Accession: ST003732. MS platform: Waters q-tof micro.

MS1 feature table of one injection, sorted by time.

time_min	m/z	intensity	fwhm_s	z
6.96	701.604	3.5e3	2	-
6.96	696.652	2.3e3	3	1
6.96	659.593	1.6e3	3	-
6.96	717.582	3.2e3	2	-
6.97	887.705	2.5e3	3	-
6.97	923.762	1.4e3	1	-
6.97	850.742	1.3e3	2	-
6.97	950.756	4.1e3	2	1
6.97	102.128	2.9e3	12	-
6.97	384.362	2.2e3	22	-
6.97	845.706	1.4e3	1	-
6.98	871.734	2.1e3	3	-
6.98	848.729	2.2e3	2	1
6.98	809.608	1.7e3	3	1
6.98	1000.770	1.4e3	4	1
6.99	1080.839	3.0e3	3	1
6.99	593.589	1.5e3	2	-
6.99	964.700	2.0e3	2	-
6.99	649.556	1.4e3	2	1
6.99	186.223	1.4e3	4	-
7.00	896.710	7.0e3	2	1
7.00	990.714	1.5e3	2	1
7.00	922.727	5.8e3	3	1
7.00	633.577	1.5e3	1	-
7.00	912.688	1.4e3	1	1
7.01	1026.790	2.8e3	3	1
7.01	903.764	2.0e3	2	-
7.01	1026.779	2.4e3	3	1
7.01	950.752	1.4e3	1	-
7.01	1052.804	2.5e3	3	1
7.02	792.693	1.6e3	2	-
7.02	886.681	1.6e3	2	-
7.03	906.848	3.2e3	3	1
7.03	384.362	2.5e3	19	-
7.03	326.378	1.4e3	5	-
7.04	718.615	1.7e3	2	-
7.04	769.633	7.9e3	5	1
7.04	740.659	2.2e3	3	-
7.04	785.607	1.0e4	5	-
7.04	733.575	4.9e3	5	-
7.04	787.608	2.7e3	5	-
7.04	848.690	2.6e3	3	1
7.04	793.708	1.5e3	2	1
7.04	887.691	1.4e3	1	-
7.05	636.666	1.7e3	3	-
7.05	745.614	1.5e3	4	-
7.05	779.686	4.8e3	4	1
7.05	578.588	3.0e3	2	1
7.05	708.504	2.0e3	4	-
7.06	786.610	5.3e3	5	-
7.06	805.703	3.5e3	6	1
7.06	708.510	2.1e3	12	-
7.06	779.716	1.3e3	2	-
7.06	792.706	2.9e3	5	-
7.06	791.694	2.7e3	6	-
7.06	734.575	2.5e3	5	1
7.06	600.568	2.2e3	2	-
7.06	712.645	8.3e3	4	-
7.06	766.688	5.8e3	4	1
7.06	717.602	4.4e3	5	1
7.06	666.675	1.4e3	1	-
7.07	795.645	1.9e3	9	-
7.07	1056.837	8.9e3	3	1
7.07	811.621	3.0e3	3	1
7.09	790.692	3.4e3	5	-
7.10	967.812	3.4e3	2	1
7.10	195.122	1.5e3	3	-
7.10	858.694	4.6e3	3	1
7.10	878.735	5.6e3	2	1
7.10	914.755	4.9e3	2	1
7.10	891.734	3.2e3	3	-
7.11	833.686	7.7e3	3	1
7.11	877.720	3.3e3	2	-
7.11	892.741	2.9e3	4	1
7.11	167.071	2.6e3	2	-
7.11	922.761	1.6e3	2	-
7.11	940.774	5.8e3	3	1
7.11	760.584	1.8e3	4	-
7.11	888.717	1.4e3	2	-
7.12	966.790	1.8e3	2	-
7.12	886.659	1.3e3	2	-
7.12	811.613	2.1e3	2	-
7.13	1028.806	4.7e3	2	1
7.13	887.697	1.7e3	2	-
7.13	660.666	7.5e3	2	1
7.13	678.677	5.5e3	2	1
7.13	736.732	2.9e3	1	1
7.13	967.798	1.8e3	2	-
7.13	837.633	1.4e3	6	-
7.14	700.660	7.9e3	2	1
7.14	716.632	3.1e3	3	1
7.14	992.804	2.0e3	3	1
7.14	913.672	1.6e3	5	-
7.14	887.657	1.7e3	2	-
7.15	790.694	2.4e3	4	-
7.15	1018.823	1.7e3	4	1
7.15	861.636	1.4e3	1	-
7.15	811.624	2.0e3	3	-
7.15	892.757	2.0e3	2	-
7.15	449.271	1.5e3	2	-
7.15	995.336	2.6e3	2	-
7.15	872.673	1.8e3	1	-
7.16	1082.851	2.1e3	5	1
7.16	840.709	1.8e3	3	1
7.16	966.782	1.4e3	2	-
7.16	923.760	1.4e3	2	-
7.16	888.738	3.9e3	3	1
7.16	994.328	3.0e3	2	1
7.16	918.781	1.5e3	2	-
7.17	721.507	3.1e3	38	-
7.17	791.705	1.7e3	1	-
7.17	842.712	1.4e3	5	-
7.17	959.787	2.0e3	1	-
7.17	870.654	1.5e3	3	-
7.18	886.764	1.9e3	2	-
7.18	631.469	1.5e3	5	-
7.18	893.754	1.5e3	2	-
7.19	924.741	2.1e3	1	-
7.19	847.671	1.4e3	3	-
7.19	790.559	2.8e3	14	1
7.19	978.792	2.0e3	2	-
7.19	817.714	1.4e3	1	-
7.20	918.753	2.1e3	5	1
7.20	509.358	1.5e3	3	-
7.20	601.519	1.4e3	2	-
7.20	163.149	2.2e3	3	-
7.20	936.779	2.0e3	2	-
7.20	575.503	6.4e3	9	1
7.20	868.732	1.4e3	1	-
7.20	779.692	1.3e3	5	-
7.21	149.133	3.0e3	4	-
7.21	331.191	2.3e3	2	-
7.21	441.300	2.1e3	2	-
7.21	535.380	2.1e3	2	-
7.21	191.180	1.8e3	2	-
7.21	604.442	1.5e3	2	-
7.21	659.506	1.4e3	2	-
7.21	731.608	1.3e3	3	-
7.21	547.472	5.4e3	5	1
7.21	573.486	3.0e3	6	1
7.21	1117.876	2.5e3	2	1
7.21	781.612	2.5e3	2	1
7.21	217.195	2.0e3	4	-
7.21	713.555	2.0e3	2	1
7.21	109.101	1.9e3	4	-
7.21	245.227	1.8e3	3	-
7.21	671.498	1.8e3	2	1
7.21	259.242	1.8e3	2	-
7.21	577.425	1.8e3	2	-
7.21	847.683	1.7e3	2	-
7.21	251.127	1.7e3	2	-
7.21	263.130	2.7e3	2	-
7.21	645.488	1.9e3	1	-
7.21	821.666	1.8e3	4	1
7.21	467.313	1.7e3	2	1
7.21	231.211	1.5e3	3	-
7.21	123.118	1.3e3	4	-
7.22	726.661	4.5e3	3	1
7.22	237.113	4.3e3	2	1
7.22	1030.820	3.7e3	3	1
7.22	177.164	2.5e3	3	-
7.22	1116.876	2.2e3	3	-
7.22	753.680	2.1e3	5	1
7.22	731.619	2.0e3	2	-
7.22	603.440	1.9e3	4	-
7.22	856.704	1.6e3	1	-
7.22	757.631	1.6e3	4	-
7.22	817.698	1.4e3	3	-
7.22	816.708	3.6e3	4	1
7.22	601.514	2.0e3	3	-
7.23	860.747	1.9e3	2	1
7.23	205.195	1.4e3	4	-
7.23	752.675	3.5e3	4	-
7.23	203.180	2.6e3	5	-
7.23	257.227	2.1e3	4	-
7.23	135.117	2.0e3	4	-
7.24	175.149	2.3e3	3	-
7.24	385.353	1.4e3	4	-
7.24	1056.838	2.7e3	3	1
7.24	1156.002	6.7e3	2	1
7.24	664.457	3.6e3	6	-
7.24	338.342	3.5e3	38	-
7.24	161.133	2.9e3	2	-
7.24	584.540	2.4e3	3	1
7.24	147.118	2.1e3	2	-
7.24	1091.858	2.0e3	2	1
7.24	1151.048	1.7e3	2	1
7.24	790.695	1.6e3	3	-
7.24	159.117	1.5e3	3	-
7.25	1004.805	7.9e3	3	1
7.25	680.690	6.2e3	2	1
7.25	702.675	2.4e3	3	-
7.25	590.498	1.4e3	2	-
7.26	1090.865	2.8e3	3	-
7.27	599.505	1.7e3	4	-
7.27	186.222	1.5e3	4	-
7.27	950.756	4.6e3	3	1
7.28	976.772	4.7e3	3	1
7.28	843.725	2.5e3	5	-
7.28	326.378	1.5e3	21	-
7.28	868.739	3.6e3	10	-
7.28	847.685	2.5e3	5	1
7.28	1002.788	1.8e3	3	1
7.28	874.715	1.5e3	2	-
7.28	547.488	1.5e3	1	-
7.28	890.748	3.3e3	2	1
7.29	873.680	4.0e3	3	1
7.29	601.518	2.1e3	5	-
7.29	892.775	1.5e3	2	-
7.29	985.555	1.3e3	3	1
7.29	842.723	4.6e3	4	-
7.29	883.745	1.8e3	3	-
7.29	898.622	1.7e3	4	-
7.29	816.707	3.1e3	3	-
7.29	1028.803	1.8e3	3	1
7.29	864.655	1.7e3	1	-
7.29	844.726	1.5e3	2	-
7.30	750.703	2.1e3	2	-
7.30	920.774	1.7e3	2	-
7.30	771.635	1.5e3	2	-
7.30	756.658	1.4e3	3	-
7.30	750.694	2.5e3	2	1
7.30	729.634	2.2e3	3	1
7.30	722.510	1.7e3	10	-
7.30	755.651	1.6e3	3	-
7.30	724.682	3.0e3	2	1
7.30	978.783	2.4e3	3	1
7.30	863.645	2.0e3	3	-
7.30	857.731	1.7e3	4	-
7.31	745.612	2.1e3	3	1
7.31	837.634	1.9e3	2	1
7.31	817.710	1.9e3	3	-
7.31	909.766	1.8e3	3	-
7.32	1054.820	1.6e3	3	-
7.32	1058.852	8.2e3	3	1
7.32	924.737	3.5e3	3	1
7.33	951.739	1.7e3	2	-
7.33	976.773	1.6e3	1	1
7.33	924.748	3.5e3	3	-
7.33	889.670	2.3e3	5	-
7.33	873.700	2.0e3	2	-
7.33	897.757	1.4e3	4	-
7.34	834.711	3.0e3	2	-
7.34	915.678	2.1e3	4	1
7.34	982.806	1.8e3	2	-
7.34	899.706	2.2e3	4	-
7.34	925.762	1.4e3	2	-
7.35	367.334	1.9e3	2	-
7.35	745.606	1.6e3	2	-
7.35	708.501	1.5e3	1	-
7.35	934.876	2.3e3	2	1
7.35	698.664	1.7e3	2	-
7.35	661.612	1.4e3	2	-
7.36	859.753	2.9e3	2	1
7.36	367.338	2.4e3	3	-
7.36	703.622	1.9e3	2	-
7.36	996.798	1.6e3	2	1
7.36	813.638	1.0e4	6	1
7.36	821.736	2.1e3	2	-
7.36	873.692	1.8e3	2	-
7.36	862.709	1.6e3	5	1
7.37	797.664	1.0e4	6	1
7.37	834.732	4.5e3	3	-
7.37	863.707	1.8e3	2	-
7.37	794.718	9.6e3	4	1
7.37	1134.888	3.0e3	3	1
7.37	889.680	1.5e3	1	-
7.38	807.718	7.3e3	4	1
7.38	991.718	2.0e3	3	-
7.38	708.511	1.9e3	12	-
7.38	828.750	1.8e3	2	-
7.38	975.743	1.8e3	3	1
7.38	970.781	3.2e3	2	1
7.38	970.790	3.6e3	4	1
7.38	815.643	2.6e3	4	-
7.38	1085.873	2.3e3	3	-
7.39	921.784	1.6e3	1	-
7.39	850.712	1.4e3	2	-
7.39	944.773	3.2e3	2	1
7.39	1069.355	1.8e3	2	-
7.39	995.827	1.7e3	1	-
7.39	869.752	1.5e3	2	-
7.40	745.630	5.8e3	2	1
7.40	1084.867	3.7e3	5	1
7.40	781.706	2.8e3	3	1
7.40	1070.343	1.9e3	2	1
7.40	965.700	1.9e3	2	1
7.40	949.722	1.7e3	2	1
7.40	823.679	5.6e3	8	1
7.40	761.605	5.5e3	4	1
7.40	781.698	2.5e3	2	-
7.40	1110.883	2.1e3	4	1
7.40	871.749	2.1e3	2	-
7.40	945.766	1.9e3	2	-
7.40	1068.349	2.2e3	3	-
7.41	970.818	4.7e3	4	1
7.41	886.750	2.4e3	3	-
7.41	839.652	6.6e3	5	1
7.41	944.783	3.9e3	3	-
7.41	369.351	3.3e3	3	-
7.41	995.844	2.3e3	2	-
7.41	742.680	1.8e3	3	-
7.42	859.748	4.6e3	4	1
7.42	854.759	1.9e3	2	-
7.43	942.789	1.1e4	3	1
7.43	968.802	9.8e3	3	-
7.43	1020.832	1.9e3	3	1
7.44	994.825	2.3e3	3	-
7.44	1056.833	3.9e3	2	-
7.44	885.763	3.6e3	10	-
7.44	549.487	2.5e3	4	-
7.44	657.482	1.3e3	2	-
7.44	912.779	2.8e3	7	-
7.44	547.472	2.7e3	4	-
7.44	631.469	2.7e3	7	1
7.44	1033.849	1.7e3	4	-
7.45	872.761	3.7e3	10	-
7.45	603.533	3.4e3	7	1
7.45	1118.885	2.4e3	2	1
7.45	186.223	1.7e3	5	-
7.45	901.732	1.6e3	1	-
7.45	882.752	1.4e3	3	-
7.45	844.739	9.5e3	11	1
7.45	941.700	5.7e3	5	1
7.45	865.668	4.8e3	9	1
7.45	602.522	3.2e3	5	-
7.46	925.727	4.9e3	8	-
7.46	961.799	4.4e3	6	1
7.46	326.381	1.5e3	4	-
7.46	791.562	1.5e3	7	-
7.46	883.751	1.4e3	1	-
7.46	973.790	1.6e3	1	-
7.46	899.713	5.9e3	2	1
7.46	821.732	1.5e3	2	-
7.47	935.783	5.0e3	3	1
7.47	923.782	2.9e3	5	-
7.47	604.541	1.7e3	1	-
7.47	998.827	1.6e3	1	-
7.47	874.698	1.5e3	3	-
7.47	601.519	7.4e3	5	-
7.47	909.762	2.0e3	3	1
7.47	915.686	6.0e3	3	1
7.47	868.738	4.6e3	2	1
7.47	790.559	2.6e3	7	-
7.47	824.686	2.2e3	4	-
7.48	873.696	2.4e3	2	-
7.48	943.696	1.7e3	5	-
7.48	977.756	1.8e3	1	-
7.48	924.810	1.7e3	2	-
7.48	973.823	2.4e3	2	-
7.49	949.797	2.1e3	5	-
7.49	914.789	3.6e3	3	1
7.49	911.777	3.2e3	8	-
7.49	952.739	1.7e3	1	-
7.49	846.771	2.0e3	2	-
7.49	987.794	1.5e3	2	-
7.50	891.682	4.4e3	6	-
7.50	972.801	3.6e3	6	1
7.50	993.732	1.6e3	5	1
7.50	946.785	8.7e3	5	1
7.50	951.743	4.2e3	3	1
7.50	967.714	3.9e3	4	1
7.50	987.815	2.6e3	4	1
7.50	902.729	2.2e3	7	-
7.50	938.797	1.7e3	4	-
7.50	949.783	1.6e3	2	-
7.51	886.769	2.9e3	5	-
7.51	951.728	3.3e3	3	-
7.51	876.712	2.7e3	4	-
7.51	866.658	1.8e3	2	-
7.51	1058.848	3.1e3	3	-
7.51	918.699	1.9e3	4	-
7.51	722.505	1.6e3	5	-
7.52	901.721	3.2e3	9	-
7.52	709.523	1.8e3	3	1
7.52	549.484	1.4e3	1	-
7.52	875.708	4.4e3	6	-
7.52	688.603	1.8e3	3	1
7.52	848.748	1.6e3	2	-
7.52	962.798	1.4e3	2	1
7.52	926.724	2.2e3	2	-
7.52	693.558	1.7e3	3	1
7.53	1059.857	2.1e3	4	-
7.53	827.653	1.6e3	3	-
7.53	977.757	1.5e3	2	-
7.53	849.694	4.5e3	11	1
7.53	785.662	3.5e3	3	1
7.53	801.629	1.5e3	3	1
7.53	1059.842	1.5e3	2	1
7.53	780.707	6.5e3	3	1
7.53	806.722	4.8e3	5	-
7.53	811.679	3.3e3	3	1
7.53	911.768	1.9e3	2	-
7.54	781.707	4.2e3	2	-
7.54	927.736	2.6e3	4	1
7.54	808.728	1.6e3	4	-
7.54	577.511	1.6e3	2	-
7.54	708.508	1.5e3	2	-
7.54	888.774	3.1e3	2	-
7.54	978.774	1.6e3	3	-
